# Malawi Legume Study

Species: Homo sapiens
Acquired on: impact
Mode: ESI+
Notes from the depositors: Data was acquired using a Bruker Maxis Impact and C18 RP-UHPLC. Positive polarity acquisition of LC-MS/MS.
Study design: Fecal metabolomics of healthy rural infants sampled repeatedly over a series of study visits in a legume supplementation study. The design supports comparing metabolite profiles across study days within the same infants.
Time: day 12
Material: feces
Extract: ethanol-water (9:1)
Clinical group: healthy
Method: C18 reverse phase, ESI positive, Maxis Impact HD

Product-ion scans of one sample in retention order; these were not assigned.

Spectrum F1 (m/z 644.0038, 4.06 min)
140.0680:10 146.1003:9 177.0512:12 272.1238:13 272.1609:10 286.0374:10 418.1814:10 466.8071:10 512.6152:10 585.1491:10 602.0449:10 622.4462:13 642.3615:12 644.0079:100

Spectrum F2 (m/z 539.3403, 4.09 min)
130.0486:11 148.0590:13 199.1540:11 243.1730:11 337.2546:48 484.2624:10 484.3040:100 485.3058:18 486.3117:11 502.3196:60 503.3258:17 520.3262:32 521.3254:13 539.3434:11

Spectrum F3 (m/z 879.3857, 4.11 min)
145.0285:17 177.0556:100 265.1537:19 291.1262:21 308.0675:20 325.1038:32 327.1116:20 351.0840:46 439.1821:29 506.2330:30 629.2810:18 631.3130:31 877.4452:29 879.3896:82

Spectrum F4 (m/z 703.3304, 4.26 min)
322.1289:20 343.1620:14 381.1456:42 382.1503:30 453.1642:56 454.1689:61 455.1754:70 576.2314:29 578.2480:64 579.2499:14 589.2969:17 644.0069:22 701.3157:71 703.3348:100

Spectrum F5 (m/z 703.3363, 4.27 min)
337.1530:15 343.1605:23 381.1472:30 382.1517:28 383.1602:14 453.1644:25 454.1699:51 455.1827:70 576.2375:18 578.2539:45 579.2606:40 644.0186:20 701.3116:100 703.3433:100

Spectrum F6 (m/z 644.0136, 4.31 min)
124.0421:8 224.0470:8 255.1127:9 288.9281:8 329.2320:8 413.2381:8 415.0026:9 481.2415:12 497.0918:10 571.0962:13 622.0105:9 641.0223:9 641.8691:10 644.0132:100

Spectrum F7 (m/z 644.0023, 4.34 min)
127.1263:100 178.9326:71 182.0449:65 199.0657:65 217.1360:76 226.9173:73 349.1798:65 373.9671:73 383.0916:78 442.0595:69 497.7326:71 547.1416:82 622.0394:65 623.0506:76

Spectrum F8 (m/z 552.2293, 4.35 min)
395.2243:19 413.2362:66 414.2335:19 431.2474:39 432.2490:10 433.2530:13 493.1900:19 494.1933:10 511.2017:31 512.2100:15 529.2109:100 530.2176:21 531.2137:13 549.3532:11

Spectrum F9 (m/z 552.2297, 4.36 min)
177.0540:7 253.1342:6 395.2238:29 396.2314:8 413.2328:65 414.2408:11 431.2446:17 432.2422:9 493.1928:33 498.3096:6 511.1993:32 513.2007:6 529.2130:100 530.2193:35

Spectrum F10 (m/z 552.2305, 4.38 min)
133.1025:6 269.1089:6 395.2220:12 413.2354:36 414.2491:11 431.2461:11 449.2548:6 493.1920:29 494.1982:8 511.2024:30 512.2080:8 529.2154:100 530.2194:22 531.2117:10

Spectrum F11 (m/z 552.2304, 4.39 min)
395.2217:41 396.2275:8 413.2347:48 414.2531:13 431.2417:15 432.2515:12 493.1924:22 495.2154:7 511.1998:20 512.2058:10 529.2135:100 530.2268:23 531.2156:14 547.2190:7

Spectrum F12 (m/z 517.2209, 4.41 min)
121.1006:14 142.9375:100 144.9322:9 167.1652:9 177.0448:8 207.0503:9 216.0134:8 219.0082:9 299.1060:8 437.3647:8 455.3661:9 477.0058:8 515.3030:8 517.2276:43

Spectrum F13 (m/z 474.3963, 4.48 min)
135.1175:12 149.1364:11 173.0715:8 173.1351:8 177.1240:9 195.0814:8 286.2768:7 357.2768:100 358.2823:28 359.2788:11 385.3545:8 419.3372:8 455.3709:11 474.3918:92

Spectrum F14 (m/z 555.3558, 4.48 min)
121.1008:21 355.2635:100 356.2764:21 357.2764:17 373.2725:40 413.2285:29 431.2440:31 465.1187:17 493.1895:40 511.2018:42 529.2173:61 530.2202:54 531.2166:16 535.2310:17

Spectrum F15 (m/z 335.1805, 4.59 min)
110.0693:31 140.1135:34 175.0954:29 180.0990:29 191.1093:27 237.1908:33 293.1247:31 311.1138:39 315.1535:28 315.7150:26 331.1218:29 331.2115:54 333.2208:31 335.1778:100

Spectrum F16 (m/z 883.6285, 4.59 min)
355.2634:18 373.2749:10 431.2742:35 473.3222:9 475.2767:7 475.3386:100 476.3439:36 477.3406:8 478.3323:7 632.4160:5 836.5671:8 868.3610:5 874.9271:5 883.6315:24

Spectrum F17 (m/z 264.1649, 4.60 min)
81.0730:16 110.0722:7 126.0478:9 170.0760:8 192.2386:9 199.1474:15 201.0661:8 203.0911:9 224.1242:62 233.1291:89 242.1351:100 251.1431:16 254.1503:9 261.1397:8

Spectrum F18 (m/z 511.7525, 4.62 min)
95.0883:6 147.1176:6 201.0056:6 279.0398:15 425.0940:10 481.0806:14 491.2350:7 491.4861:5 491.7549:7 500.2463:100 500.7480:48 501.2478:24 501.7312:6 511.7598:9

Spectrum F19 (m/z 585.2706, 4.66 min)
180.1025:9 269.1282:16 270.1320:11 297.1230:62 298.1261:10 299.1335:52 300.1376:14 301.1499:10 343.1685:20 344.1684:16 463.2172:10 583.2581:97 583.3672:9 585.2740:100

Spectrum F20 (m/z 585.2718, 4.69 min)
199.0168:10 224.0932:8 269.1324:7 286.1011:6 297.1245:55 298.1269:17 299.1360:45 300.1382:10 343.1625:10 345.1739:6 463.2036:9 465.2056:6 583.2554:61 585.2702:100

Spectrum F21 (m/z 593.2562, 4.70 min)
124.0769:17 180.1017:100 301.1595:14 303.1673:80 343.1608:43 344.1699:31 368.1233:11 395.2246:11 466.2347:12 468.2489:21 520.9910:11 555.2729:19 590.2957:13 591.3092:24

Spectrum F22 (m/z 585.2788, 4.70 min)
199.0859:6 210.1127:7 211.1224:6 217.0927:6 297.1213:60 299.1364:32 300.1418:14 343.1636:18 462.1924:7 465.2207:6 467.2249:7 583.2538:34 583.3641:14 585.2722:100

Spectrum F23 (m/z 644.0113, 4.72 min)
86.0923:8 189.0716:9 337.0897:8 367.1683:9 385.0787:12 419.9168:10 463.1601:7 470.2507:9 550.2706:7 556.1809:8 609.2864:8 640.6997:8 640.9565:8 644.0090:100

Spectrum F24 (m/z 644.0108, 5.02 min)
111.0711:9 172.9507:9 201.0081:8 211.9757:8 277.1866:8 328.8900:8 340.1441:8 349.6558:8 427.9837:8 475.6928:10 492.1666:8 571.5100:9 580.8326:8 644.0143:100

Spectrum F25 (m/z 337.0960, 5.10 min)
77.0481:65 79.0591:100 95.0848:75 110.0756:72 127.0358:85 147.9370:70 178.9978:65 219.0261:87 256.1249:95 277.1073:65 308.9370:72 325.1949:75 331.9533:62 334.2951:75

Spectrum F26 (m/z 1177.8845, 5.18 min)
357.2778:100 358.2809:26 375.2884:10 785.5938:31 786.5972:16 787.5997:5

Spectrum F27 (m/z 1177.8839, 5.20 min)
357.2776:100 358.2810:27 375.2879:11 785.5932:31 786.5967:15

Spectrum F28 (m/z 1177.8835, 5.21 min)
357.2782:100 358.2813:25 359.2834:4 375.2878:11 785.5921:31 786.5950:20 787.6011:6

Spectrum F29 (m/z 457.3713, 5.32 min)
85.0294:45 121.0657:35 175.1137:40 205.1618:38 262.2413:37 264.2651:39 282.2626:46 331.2211:38 396.3116:75 420.3112:37 426.3289:67 439.3556:100 455.2616:97 455.3334:44

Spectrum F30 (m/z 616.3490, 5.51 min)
243.9395:40 245.9366:81 246.9182:39 247.9269:48 248.9152:35 289.9411:39 290.9289:39 313.2734:74 331.9533:37 393.9679:42 475.9910:37 477.9853:42 540.0018:100 616.3457:41
